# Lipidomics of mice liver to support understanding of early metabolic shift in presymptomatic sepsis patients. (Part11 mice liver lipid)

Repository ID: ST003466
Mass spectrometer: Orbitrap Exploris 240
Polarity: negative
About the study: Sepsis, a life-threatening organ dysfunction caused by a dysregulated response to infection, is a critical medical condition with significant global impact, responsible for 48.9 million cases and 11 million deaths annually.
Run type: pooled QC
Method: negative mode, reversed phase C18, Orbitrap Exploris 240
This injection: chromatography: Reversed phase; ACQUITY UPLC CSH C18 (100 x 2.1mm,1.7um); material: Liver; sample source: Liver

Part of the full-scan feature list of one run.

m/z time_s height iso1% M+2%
935.112 543 2.6e5 78 -
963.560 543 2.5e5 - -
314.078 543 1.8e5 - -
970.203 543 6.7e5 86 72
981.115 543 3.4e5 - -
936.550 543 3.2e5 - -
1082.554 543 1.8e5 80 -
773.113 543 1.7e5 60 -
938.550 543 1.6e5 - -
1072.167 544 5.4e5 89 60
1030.157 544 4.8e5 - -
667.141 544 4.1e5 - -
912.203 544 4.0e5 42 -
892.193 544 2.9e5 46 -
998.525 544 2.0e5 - -
1030.537 544 1.7e5 70 -
953.122 544 1.3e6 93 79
221.025 544 9.2e5 9 -
801.127 544 4.5e5 77 53
752.523 545 1.7e6 49 14
1071.168 545 5.0e5 - -
790.539 546 3.0e5 49 20
228.960 546 2.1e5 - -
748.528 547 8.3e5 57 16
766.539 548 7.5e5 53 26
846.547 548 4.9e5 - -
904.606 548 4.6e5 66 -
908.517 548 2.7e5 49 20
976.505 549 1.8e5 45 -
1115.135 549 1.8e5 66 46
847.551 550 2.6e5 - -
221.842 552 2.8e5 - -
207.837 552 2.0e5 - -
205.840 552 1.9e5 - -
215.868 552 1.7e5 - -
1037.120 554 2.8e5 91 73
219.845 554 4.0e5 - -
1041.124 555 1.6e5 - -
341.049 558 4.3e5 15 -
854.591 560 4.8e5 55 20
790.539 560 3.6e5 52 -
256.955 561 1.4e6 - -
252.997 561 2.4e5 - -
210.950 562 1.5e6 - -
299.002 562 6.9e5 - -
346.018 562 4.2e5 - -
1200.122 562 2.5e5 86 55
1199.121 562 1.9e5 - -
204.974 563 2.1e5 - -
271.007 563 1.6e5 - -
877.214 564 4.2e5 87 68
698.512 564 1.7e5 - -
1003.524 565 5.2e5 - -
862.534 565 4.2e5 62 -
919.558 565 2.5e5 44 -
992.494 565 2.2e5 60 -
1013.088 565 1.8e5 - -
795.550 566 5.2e5 - -
956.523 566 2.2e5 - -
888.537 566 3.5e5 - -
808.587 566 2.3e5 - -
740.523 566 2.0e5 - -
930.521 566 1.9e5 58 -
796.547 567 4.8e5 - -
1102.252 567 2.0e5 86 62
1004.527 567 1.7e5 - -
995.076 567 3.3e5 - -
1064.491 567 3.3e5 - -
1131.134 567 2.1e5 93 93
957.532 567 1.9e5 - -
875.572 567 1.7e5 - -
794.547 568 1.1e6 - -
940.549 568 9.4e5 49 16
655.068 568 6.3e5 - -
728.523 568 5.7e5 38 13
656.068 568 4.5e5 - -
823.153 568 4.3e5 - -
1070.508 568 3.8e5 - -
918.555 568 3.6e5 - -
889.251 568 2.7e5 - -
890.252 568 2.6e5 67 49
1009.547 568 2.4e5 51 -
995.501 568 2.1e5 - -
1101.252 568 1.8e5 - -
744.553 568 1.7e5 - -
1002.520 569 1.1e6 - -
856.538 569 5.9e5 51 -
924.509 569 3.0e5 57 -
889.545 569 2.9e5 - -
940.490 569 1.7e5 - -
842.591 569 1.6e5 - -
874.569 569 5.5e5 - -
745.115 569 5.3e5 - -
821.565 569 4.0e5 62 -
878.143 569 3.9e5 - -
797.549 569 2.2e5 - -
1043.177 569 1.7e5 94 104
203.074 569 1.6e5 - -
933.215 570 1.1e6 70 73
863.163 570 8.8e5 - -
746.117 570 4.3e5 74 33
1071.512 570 2.3e5 - -
864.534 570 2.2e5 46 -
966.551 570 2.0e5 64 -
773.113 570 1.7e5 - -
668.142 570 1.6e5 50 -
921.150 571 1.4e6 89 -
202.079 571 1.3e6 13 -
1011.195 571 4.3e5 85 -
1025.203 571 4.1e5 - -
975.264 571 3.3e5 73 47
667.141 571 2.3e5 - -
1065.495 571 1.7e5 - -
889.197 571 1.1e6 88 82
924.149 571 6.3e5 - -
203.087 571 3.6e5 - -
657.067 571 3.4e5 39 -
389.076 571 1.6e5 - -
1200.466 571 1.6e5 - -
972.106 572 1.7e6 73 57
970.109 572 1.5e6 78 -
249.978 572 1.3e6 - -
997.097 572 1.1e6 98 73
996.093 572 1.0e6 - -
235.926 572 9.0e5 - -
962.083 572 4.6e5 28 41
1004.218 572 3.8e5 85 90
1080.142 572 3.7e5 - -
996.188 572 3.0e5 54 -
1082.146 572 3.0e5 - -
1056.045 572 2.6e5 - -
995.185 572 2.5e5 - -
1070.112 572 2.3e5 48 67
1132.478 572 2.2e5 70 -
960.078 572 2.2e5 92 -
215.868 572 1.7e5 - -
1048.013 572 1.6e5 - -
875.145 573 9.3e5 - -
864.163 573 6.7e5 82 -
977.171 573 1.7e6 90 80
923.149 573 1.1e6 - -
876.145 573 8.3e5 85 -
925.148 573 3.4e5 43 -
849.111 573 2.4e5 84 74
879.142 573 2.2e5 41 -
1017.202 574 3.0e5 93 -
1051.193 574 2.8e5 91 77
985.224 574 2.7e5 - -
963.119 574 2.4e5 85 61
1081.151 574 1.9e5 - -
970.203 575 7.7e5 89 87
1038.120 575 3.2e5 88 -
974.200 575 2.1e5 59 -
1095.219 576 5.4e5 90 -
1019.202 577 3.8e5 78 -
981.225 577 9.1e5 96 81
766.539 578 3.5e5 56 -
595.100 579 1.1e6 51 40
801.126 579 1.0e6 72 -
521.082 579 1.6e5 - -
652.473 579 5.4e5 44 -
599.500 580 8.3e5 51 15
371.066 580 3.3e5 32 -
671.398 580 2.4e5 56 54
990.566 581 5.2e5 - -
937.182 581 2.0e5 87 76
952.234 581 3.6e5 - -
791.144 581 2.3e5 - -
1120.523 581 1.9e5 - -
847.565 581 1.6e5 - -
845.566 582 4.0e5 - -
681.427 582 2.2e5 - -
231.932 582 1.7e5 - -
743.138 582 9.5e5 72 -
997.077 582 5.4e5 - -
1014.089 583 1.4e6 93 56
1013.089 583 1.3e6 - -
984.549 583 1.3e6 55 19
297.047 583 8.6e5 - -
507.121 583 4.9e5 43 34
906.556 583 3.6e5 56 28
951.233 583 3.5e5 - -
953.232 583 3.4e5 55 -
789.144 583 3.0e5 74 -
968.571 583 2.4e5 78 -
995.077 584 6.0e5 - -
445.085 584 3.7e5 35 24
967.181 584 3.6e5 92 73
846.562 584 3.4e5 - -
1053.539 584 3.3e5 - -
888.504 584 3.0e5 58 -
871.581 584 2.7e5 - -
1104.140 584 2.0e5 64 51
298.047 584 1.9e5 - -
910.483 584 1.7e5 - -
461.116 584 1.2e6 39 24
593.122 584 9.9e5 50 26
877.214 584 6.8e5 82 61
989.488 584 2.7e5 58 -
1131.133 584 2.2e5 99 85
